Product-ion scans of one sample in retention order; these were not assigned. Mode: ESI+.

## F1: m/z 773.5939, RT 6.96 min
Dominant (> 60 %)	219.1740 773.5920
Major (25–60 %)	223.0800 249.9320
Minor (5–25 %)	203.1389 220.1821 305.1767 307.2665 332.2323 513.4529

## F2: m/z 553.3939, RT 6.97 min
Dominant (> 60 %)	313.1794
Major (25–60 %)	263.1999 553.3871
Minor (5–25 %)	144.9917 233.0889 268.9166 314.1761 374.2144 473.1311 551.3531

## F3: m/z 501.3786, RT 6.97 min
Dominant (> 60 %)	501.3728
Minor (5–25 %)	93.0687 136.0482 140.0212 178.0849 198.0921 230.8094 233.0889 386.2428 428.3814

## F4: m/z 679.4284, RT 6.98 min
Dominant (> 60 %)	677.4105 677.4767
Major (25–60 %)	173.0714 219.1692 267.1114 305.9139 323.1855 339.0836 395.8015 495.2630

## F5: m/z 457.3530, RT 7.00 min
Dominant (> 60 %)	457.3476
Minor (5–25 %)	109.1033 129.9950 176.1458 231.0662 242.0865 263.2057 325.2486 367.7124 414.2095

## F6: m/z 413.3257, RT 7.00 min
Dominant (> 60 %)	413.3197
Minor (5–25 %)	171.1182 198.0106 219.1756 225.1414 230.1866 248.0313 287.0259 386.7068 410.3822

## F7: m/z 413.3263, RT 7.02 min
Dominant (> 60 %)	413.3225
Minor (5–25 %)	167.1629 171.0036 173.9023 174.1281 256.1591 312.2330 319.0150 372.7139 410.1404

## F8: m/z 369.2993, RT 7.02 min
Dominant (> 60 %)	105.0665 107.0692 164.0509 189.1277 197.1238 254.1308 277.1679 312.2083 343.1048 352.1445

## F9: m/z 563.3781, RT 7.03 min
Dominant (> 60 %)	563.3727
Major (25–60 %)	125.0793 220.9264 259.9415 332.8776 376.2884 455.5467 501.4536 526.3401 561.4069

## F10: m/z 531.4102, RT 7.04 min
Dominant (> 60 %)	104.9987 119.0839
Major (25–60 %)	120.0826 133.0640
Minor (5–25 %)	112.0945 139.0572 156.0916 175.1383 315.0709 344.7994

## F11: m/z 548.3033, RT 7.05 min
Dominant (> 60 %)	119.0853
Major (25–60 %)	103.0363 103.0525 120.0831 133.0594 189.0348 263.1224 313.1840 545.3915 546.3997

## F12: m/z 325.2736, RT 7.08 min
Dominant (> 60 %)	110.9764 156.0743 162.1295 175.1226 192.1675 212.1291 215.8794 227.0902 238.8923 312.0577

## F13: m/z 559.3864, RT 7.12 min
Dominant (> 60 %)	559.3832
Minor (5–25 %)	96.0824 153.9924 168.1733 233.1769 260.2049 368.3847 378.1674 497.5971 520.2712

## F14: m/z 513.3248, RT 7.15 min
Dominant (> 60 %)	135.0379 161.1375 203.0588 233.1525 244.1008 307.1859 308.1495 328.1703 363.8378 510.5025

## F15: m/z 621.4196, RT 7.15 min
Dominant (> 60 %)	621.4192
Major (25–60 %)	184.8900 249.0358 314.1813
Minor (5–25 %)	313.1837 315.1982 413.1656 579.4293 591.8663 600.0395

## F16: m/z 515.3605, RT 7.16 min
Dominant (> 60 %)	515.3574
Minor (5–25 %)	154.9425 229.1675 305.2531 323.0454 353.8692 458.0489 469.2905 477.3316 479.2643

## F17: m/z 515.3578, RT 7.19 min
Dominant (> 60 %)	96.0922 118.1355 143.0213 163.1449 242.2077 288.0626 368.2820 454.2612 496.9630 513.4526

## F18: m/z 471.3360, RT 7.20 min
Dominant (> 60 %)	137.0251 149.1385 161.1275 214.1574 245.2186 269.2400 324.1947 366.1575 408.2729 444.0112

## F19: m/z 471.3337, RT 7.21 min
Dominant (> 60 %)	107.9693 111.9809 142.9451 163.1499 179.1411 195.0283 241.1557 253.0662 301.1185 469.4630

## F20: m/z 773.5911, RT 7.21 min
Dominant (> 60 %)	219.1732
Major (25–60 %)	85.8893 129.9884 136.9087 203.1441 247.0985 773.5898
Minor (5–25 %)	299.3148 335.1513 671.4399

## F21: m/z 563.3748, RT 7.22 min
Dominant (> 60 %)	563.3724
Major (25–60 %)	105.0728 107.0797 286.1504 297.6883 391.0171 411.2786 560.3963 561.0609
Minor (5–25 %)	101.0619

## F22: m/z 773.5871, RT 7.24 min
Dominant (> 60 %)	219.1749
Major (25–60 %)	163.1115 194.0679 195.2287 203.1452 288.9199 394.7496 511.3761 566.4274 713.5312

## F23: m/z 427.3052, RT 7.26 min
Dominant (> 60 %)	427.3020
Major (25–60 %)	125.0953 160.1237 185.1205 276.1590 299.2326 353.7760 371.2947 410.2182 424.3916

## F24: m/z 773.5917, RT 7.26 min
Dominant (> 60 %)	219.1747 773.5873
Major (25–60 %)	175.0359 220.1772 405.3028
Minor (5–25 %)	148.1244 388.1851 511.4933 551.3216 573.1434

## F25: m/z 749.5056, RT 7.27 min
Dominant (> 60 %)	749.4976
Minor (5–25 %)	236.1136 236.1411 243.0048 266.1857 284.8070 345.7655 431.7546 463.2954 476.4629

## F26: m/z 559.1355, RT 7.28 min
Dominant (> 60 %)	189.0761 195.1674 223.9012 277.7819 315.3646 352.9601 357.0816 466.0281 473.9677 544.1847

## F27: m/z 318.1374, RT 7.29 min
Dominant (> 60 %)	141.0200
Major (25–60 %)	114.0075 133.1029 143.0163 161.0936
Minor (5–25 %)	72.9070 116.0082 135.1006 142.0243 178.1207

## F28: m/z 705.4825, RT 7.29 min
Dominant (> 60 %)	705.4763
Minor (5–25 %)	184.0792 189.0433 297.2079 314.1640 344.1202 406.2527 549.5653 612.6850 614.7411

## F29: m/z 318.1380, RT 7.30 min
Dominant (> 60 %)	141.0200
Major (25–60 %)	114.0089 133.0987
Minor (5–25 %)	103.0526 105.0662 116.0073 143.0183 146.0721 148.1145 161.0945

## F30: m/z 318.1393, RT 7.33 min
Dominant (> 60 %)	141.0223 143.0170 161.0956
Major (25–60 %)	114.0089
Minor (5–25 %)	108.0749 128.0646 133.0972 138.0921 142.0212 163.0968

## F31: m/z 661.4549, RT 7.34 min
Dominant (> 60 %)	661.4536
Major (25–60 %)	95.0863 97.0998 229.1648 231.0340 292.0970 383.1466 384.3709 467.6927 496.2939

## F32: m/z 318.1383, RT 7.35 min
Dominant (> 60 %)	141.0193
Major (25–60 %)	114.0081 143.0199 161.0925
Minor (5–25 %)	105.0683 115.0118 121.0640 133.1010 142.0293 178.1216

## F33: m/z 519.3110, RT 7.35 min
Dominant (> 60 %)	519.3040
Major (25–60 %)	243.1314 516.3792 517.3564
Minor (5–25 %)	50.9326 260.1637 450.9335 464.2619 517.3029 517.3854

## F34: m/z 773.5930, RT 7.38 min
Dominant (> 60 %)	219.1721
Minor (5–25 %)	163.1166 204.1426 220.1726 249.1242 305.1889 496.3022 497.2784 509.3476 659.4615

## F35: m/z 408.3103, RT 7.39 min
Dominant (> 60 %)	119.0502 164.1047 173.0166 250.1774
Major (25–60 %)	121.1048 165.0138 222.1919 276.1289 338.1060 391.1982

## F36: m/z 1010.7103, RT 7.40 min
Dominant (> 60 %)	537.3926
Major (25–60 %)	496.2955 538.3941
Minor (5–25 %)	497.2991 498.3128 539.3865
Trace (≤ 5 %)	243.9518 326.3954 540.4085 623.5018

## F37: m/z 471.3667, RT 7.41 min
Dominant (> 60 %)	250.0622 306.1203 471.3633
Major (25–60 %)	147.1150 362.1870
Minor (5–25 %)	141.0004 251.0693 307.1277 328.3040 363.1837

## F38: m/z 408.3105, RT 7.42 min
Dominant (> 60 %)	250.1724
Major (25–60 %)	46.0686 133.0632 136.0746 162.9087 186.8903 192.0849 259.2400 308.1674 391.1946

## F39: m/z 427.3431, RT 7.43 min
Dominant (> 60 %)	427.3416
Major (25–60 %)	105.0709 229.2009 371.1335
Minor (5–25 %)	132.0801 218.9376 223.8447 226.9734 233.1835 246.2329

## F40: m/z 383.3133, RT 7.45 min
Dominant (> 60 %)	134.0914 158.1350 185.8874 231.1695 234.9617 257.2055 298.2208 316.8932 345.2360 370.2211

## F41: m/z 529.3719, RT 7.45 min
Dominant (> 60 %)	529.3646
Major (25–60 %)	527.4239
Minor (5–25 %)	83.0375 105.0060 115.0152 133.0264 158.9595 221.1103 277.1352 393.2558

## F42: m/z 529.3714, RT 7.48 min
Dominant (> 60 %)	529.3775
Major (25–60 %)	142.9902 143.0143 255.0551 275.2660 337.2096 361.2832 365.3121 414.3961 475.2654

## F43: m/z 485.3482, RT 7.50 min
Dominant (> 60 %)	215.2013 238.9660 483.3710
Major (25–60 %)	121.1025 156.1388 175.1120 315.1204 469.3376 482.2927 483.2898

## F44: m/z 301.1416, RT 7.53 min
Dominant (> 60 %)	286.2102 287.2148
Major (25–60 %)	146.0651 185.1257 212.1396 232.1683 239.8284 244.0481 246.1787 288.2248

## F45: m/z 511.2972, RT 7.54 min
Dominant (> 60 %)	275.1124 511.2929
Minor (5–25 %)	120.0884 229.1565 276.1183 371.2521 444.8044 482.2800 509.3298 509.3792

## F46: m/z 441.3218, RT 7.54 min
Dominant (> 60 %)	124.9349 158.0849 162.9289 196.1947 206.9747 274.1447 344.7776 353.6745 424.3091 439.2848

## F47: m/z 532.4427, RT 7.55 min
Dominant (> 60 %)	143.0153
Major (25–60 %)	108.0024 111.1232 132.9828 141.0761 145.0134 183.0975 194.1601 352.9226 529.3456

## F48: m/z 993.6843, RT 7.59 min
Dominant (> 60 %)	479.2659 537.3926
Major (25–60 %)	538.3947
Minor (5–25 %)	307.1084 363.1699 364.1719 480.2692 481.2707 519.2601 539.3895

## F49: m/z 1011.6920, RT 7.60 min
Dominant (> 60 %)	537.3907
Major (25–60 %)	538.3964 539.3961
Minor (5–25 %)	370.2061 495.2583 497.2795 506.8985 519.2611 551.3869 551.4175

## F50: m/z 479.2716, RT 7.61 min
Dominant (> 60 %)	479.2662
Minor (5–25 %)	251.0445 252.0488 253.0528 307.1073
Trace (≤ 5 %)	102.0449 153.0580 157.9475 308.1109 403.2257

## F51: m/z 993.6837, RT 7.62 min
Dominant (> 60 %)	479.2678 537.3943
Major (25–60 %)	363.1717 519.2523
Minor (5–25 %)	143.0169 364.1739 419.2325 480.2695 538.3943 539.3936

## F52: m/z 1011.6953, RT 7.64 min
Dominant (> 60 %)	537.3932
Major (25–60 %)	538.3954
Minor (5–25 %)	497.2763 539.3901
Trace (≤ 5 %)	226.9495 441.2158 495.2521 498.2754 519.2663 538.5335

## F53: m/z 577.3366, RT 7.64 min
Dominant (> 60 %)	240.9578 409.1556
Major (25–60 %)	166.9061 168.9383 170.9364 222.9457 224.9419 411.1403 575.4470 577.3375

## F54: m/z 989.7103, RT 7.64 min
Dominant (> 60 %)	363.1687
Major (25–60 %)	143.0146 307.1075 364.1728 419.2327
Minor (5–25 %)	251.0453 329.2104 420.2331 475.2986 519.2616

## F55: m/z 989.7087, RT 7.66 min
Dominant (> 60 %)	363.1695
Major (25–60 %)	143.0152 307.1079 364.1705 419.2281
Minor (5–25 %)	308.1081 329.2089 420.2340 475.2928 519.2650

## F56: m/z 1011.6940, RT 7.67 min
Dominant (> 60 %)	537.3897
Major (25–60 %)	538.3997
Minor (5–25 %)	441.2094 495.2598 496.2667 497.2759 497.3431 539.3949 540.3958 541.3699

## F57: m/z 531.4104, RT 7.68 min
Dominant (> 60 %)	104.9991 143.0143 529.4047
Minor (5–25 %)	92.9901 145.0230 191.9994 234.9893 345.2177 363.1727 472.1279

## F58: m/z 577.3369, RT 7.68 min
Dominant (> 60 %)	240.9563
Major (25–60 %)	168.9352 170.9286 227.1713 241.9611 242.9565 409.1450 410.1497 411.1457 574.4208

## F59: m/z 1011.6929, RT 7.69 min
Dominant (> 60 %)	537.3928
Major (25–60 %)	538.3972 539.3965
Minor (5–25 %)	497.2798 498.2752 540.3873
Trace (≤ 5 %)	143.0133 294.1517 364.9172 489.6912

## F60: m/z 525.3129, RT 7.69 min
Dominant (> 60 %)	525.3090
Major (25–60 %)	229.1570 275.1165
Minor (5–25 %)	109.0953 215.0819 247.1707 353.3304 481.2689 502.3467 522.4878

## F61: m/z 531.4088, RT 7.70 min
Dominant (> 60 %)	104.9990 143.0157
Major (25–60 %)	529.3981
Minor (5–25 %)	106.9933 125.0463 144.0205 153.8940 163.1501 177.0217 307.1041

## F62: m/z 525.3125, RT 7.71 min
Dominant (> 60 %)	275.1092
Major (25–60 %)	177.1595 191.1785 217.1859 252.0038 252.1460 256.2778 329.3112 508.3290 523.3322

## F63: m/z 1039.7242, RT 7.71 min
Dominant (> 60 %)	537.3931
Major (25–60 %)	538.3970
Minor (5–25 %)	143.0181 229.1527 369.2035 519.2576 520.2703 526.3205 539.3828 543.8840

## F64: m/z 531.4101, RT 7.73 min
Dominant (> 60 %)	104.9985 143.0134
Major (25–60 %)	144.0204 363.1729 529.4103
Minor (5–25 %)	80.0469 151.1506 216.9892 221.1163 436.4402

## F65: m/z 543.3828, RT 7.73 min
Dominant (> 60 %)	543.3837
Major (25–60 %)	122.0947 180.9507 540.3918 541.3842 541.4327
Minor (5–25 %)	143.0189 220.2293 331.1115 505.3464

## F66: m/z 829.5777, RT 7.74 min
Dominant (> 60 %)	755.4972
Major (25–60 %)	385.3077 688.4268 715.4176 729.5161 754.4767 756.4990 757.4976 758.5080 829.5672

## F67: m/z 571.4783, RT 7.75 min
Dominant (> 60 %)	157.1003 219.1680 307.1996 363.2670 569.4344
Major (25–60 %)	47.9187 143.0139 161.0231 251.1415 364.2561

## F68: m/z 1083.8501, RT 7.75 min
Dominant (> 60 %)	569.4307
Major (25–60 %)	363.2662 570.4376
Minor (5–25 %)	307.2040 308.2098 364.2670 513.3721 514.3803 537.3934 571.4410

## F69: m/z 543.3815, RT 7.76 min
Dominant (> 60 %)	136.9360 540.3986 543.3830
Major (25–60 %)	93.0534 109.1002 180.9469 239.2124 329.1101 330.9346 541.3947

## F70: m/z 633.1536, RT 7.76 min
Dominant (> 60 %)	633.1524
Major (25–60 %)	173.1894 208.0412 269.0037 631.4340
Minor (5–25 %)	223.0798 248.2230 287.0047 302.0621 563.4253

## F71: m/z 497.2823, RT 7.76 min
Dominant (> 60 %)	121.0982 147.1159 149.1316 179.1012 223.1423 239.0769 288.2045 302.1694 495.3723 497.2807

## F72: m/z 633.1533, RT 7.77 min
Dominant (> 60 %)	633.1447
Major (25–60 %)	331.1194 631.4416 631.5893
Minor (5–25 %)	162.0941 175.1806 224.0642 235.7526 285.0111 537.3760

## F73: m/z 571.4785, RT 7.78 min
Dominant (> 60 %)	143.0176 445.1888
Major (25–60 %)	115.0204 116.0152 119.0828 142.0755 151.1115 259.1533 265.1181 307.2181

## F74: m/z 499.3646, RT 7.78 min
Dominant (> 60 %)	499.3588
Minor (5–25 %)	133.0930 191.1838 203.1753 207.2068 235.2303 240.9735 373.3990 497.2671 497.5580

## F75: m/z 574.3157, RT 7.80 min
Dominant (> 60 %)	116.0151 445.1934
Major (25–60 %)	143.0127 147.1167 203.1031 242.9889 305.0748 543.2640
Minor (5–25 %)	240.9595 446.1980

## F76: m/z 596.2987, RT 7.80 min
Dominant (> 60 %)	596.2906
Minor (5–25 %)	137.9967 226.9492 374.2147 441.2097 442.2097 497.2806 498.2962 537.5004 589.1440

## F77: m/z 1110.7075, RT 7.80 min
Dominant (> 60 %)	596.2904
Major (25–60 %)	597.2930
Minor (5–25 %)	537.3924 598.2922
Trace (≤ 5 %)	497.2706 538.3930 596.1863 596.2020 596.4279 599.3069

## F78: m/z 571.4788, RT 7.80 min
Dominant (> 60 %)	116.0145
Major (25–60 %)	143.0164 147.1155 347.1765 389.1310 445.1905 543.2618
Minor (5–25 %)	242.9838 361.1381 487.2032

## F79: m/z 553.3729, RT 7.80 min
Dominant (> 60 %)	281.0822 298.3468 551.3629
Major (25–60 %)	106.9685 145.1258 247.9409 331.0831 352.1750 452.3966 512.2716

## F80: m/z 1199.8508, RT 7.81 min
Dominant (> 60 %)	537.3897
Major (25–60 %)	538.3954 685.4297
Minor (5–25 %)	539.3944 540.3961 686.4396 687.4331
Trace (≤ 5 %)	426.3820 537.3043 689.2757

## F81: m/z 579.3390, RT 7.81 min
Dominant (> 60 %)	537.3040
Major (25–60 %)	240.9550 409.1441 538.3076
Minor (5–25 %)	109.1026 148.1169 242.9559 256.1691 411.1443 577.4466

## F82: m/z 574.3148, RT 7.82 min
Dominant (> 60 %)	116.0147 537.3054
Major (25–60 %)	143.0155 147.1160 240.9577 259.1709 291.1156 305.0678 361.1384 445.1918

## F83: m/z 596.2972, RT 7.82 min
Dominant (> 60 %)	497.2746
Major (25–60 %)	77.0848 109.1055 131.0890 237.1510 239.9454 243.2215 245.2216 303.2254 486.3576

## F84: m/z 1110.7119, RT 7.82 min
Dominant (> 60 %)	596.2877
Major (25–60 %)	597.2867
Minor (5–25 %)	537.3922 538.3874 598.2966
Trace (≤ 5 %)	429.2305 502.9797 539.3937 595.3424 599.2785

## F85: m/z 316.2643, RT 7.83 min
Dominant (> 60 %)	300.2325 316.2624
Major (25–60 %)	154.0107 260.0525 301.2253
Minor (5–25 %)	155.0255 174.0924 196.0802 230.1559 243.8241

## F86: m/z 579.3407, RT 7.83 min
Dominant (> 60 %)	240.9558 537.3157
Major (25–60 %)	168.9358 538.3293
Minor (5–25 %)	118.0100 237.2583 242.9593 243.9624 409.1520 411.1330

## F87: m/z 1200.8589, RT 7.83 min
Dominant (> 60 %)	537.3922
Major (25–60 %)	538.3940 685.4258 686.4336
Minor (5–25 %)	197.0178 305.1624 367.0376 519.2595 535.4255 539.3929

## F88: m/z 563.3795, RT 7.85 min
Dominant (> 60 %)	563.3730
Major (25–60 %)	257.2298 261.2723 346.8801 392.2199 473.2832 561.3503 561.3823
Minor (5–25 %)	180.0641 561.4619

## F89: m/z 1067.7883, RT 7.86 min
Dominant (> 60 %)	553.3716
Major (25–60 %)	537.3873 551.4252 554.3766 555.3636
Minor (5–25 %)	255.2240 538.4019 551.1668 551.3210 556.3600

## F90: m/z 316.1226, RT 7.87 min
Dominant (> 60 %)	154.0145 196.0721 260.0606 316.1253
Major (25–60 %)	103.0304 126.0116 144.9631 262.0585 300.2326 301.2351

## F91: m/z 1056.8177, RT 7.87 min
Dominant (> 60 %)	537.3936 538.3969
Major (25–60 %)	539.3959
Minor (5–25 %)	540.3945
Trace (≤ 5 %)	371.2037 541.3930 542.3991 543.3671 544.3601

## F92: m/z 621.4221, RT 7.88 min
Dominant (> 60 %)	240.9584 242.9561
Major (25–60 %)	170.9355 409.1418 411.1448 577.3276 579.3326 621.4193
Minor (5–25 %)	168.9377 578.3442

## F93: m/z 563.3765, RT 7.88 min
Dominant (> 60 %)	563.3697
Major (25–60 %)	291.1101 561.3713 561.4039
Minor (5–25 %)	81.9205 105.0688 111.0393 291.2844 381.3175 561.4792

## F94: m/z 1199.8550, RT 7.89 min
Dominant (> 60 %)	537.3928
Major (25–60 %)	538.3989
Minor (5–25 %)	539.3980 685.4348
Trace (≤ 5 %)	393.4061 469.8299 536.9241 663.4533 686.4365 687.4478

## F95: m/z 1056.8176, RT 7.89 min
Dominant (> 60 %)	537.3934 538.3969
Major (25–60 %)	539.3951
Minor (5–25 %)	540.3945
Trace (≤ 5 %)	541.3928 543.3694 543.8795 544.3669

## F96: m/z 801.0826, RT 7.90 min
Dominant (> 60 %)	180.9406 331.1134 543.3755 544.3580 749.3514
Major (25–60 %)	143.0173 287.0671 329.1095 543.8969 544.8632

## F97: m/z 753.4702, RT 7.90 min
Dominant (> 60 %)	753.4628
Major (25–60 %)	537.4039 751.4755
Minor (5–25 %)	151.1091 202.8493 239.2525 475.2816 621.4165 702.1142 750.5252

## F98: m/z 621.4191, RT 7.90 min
Dominant (> 60 %)	240.9569 242.9560
Major (25–60 %)	168.9370 241.9550 409.1422 577.3268 579.3331 580.3334 619.4075 621.4188

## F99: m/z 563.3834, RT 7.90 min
Dominant (> 60 %)	563.3753
Minor (5–25 %)	129.0665 143.0190 161.0644 167.0681 188.9065 204.1724 330.1858 436.4612 561.3510

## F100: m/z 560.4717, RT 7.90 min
Dominant (> 60 %)	111.0268 151.0748 253.9506 286.1775 383.3218 473.3266 505.3669 517.3533 520.3720 557.1080

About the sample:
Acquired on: maXis
Preparation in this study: Stock compounds (10 mM DMSO) pooled per row into methanol, diluted to 10 µM; Kinetex C18 column, 7 min water-acetonitrile gradient with 0.1% formic acid; Bruker maXis qTOF, positive ESI, data-dependent MS/MS.
Extract: methanol
Dose: 10 µM
Run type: standard
Project: NIH Pharmacologically Active Library
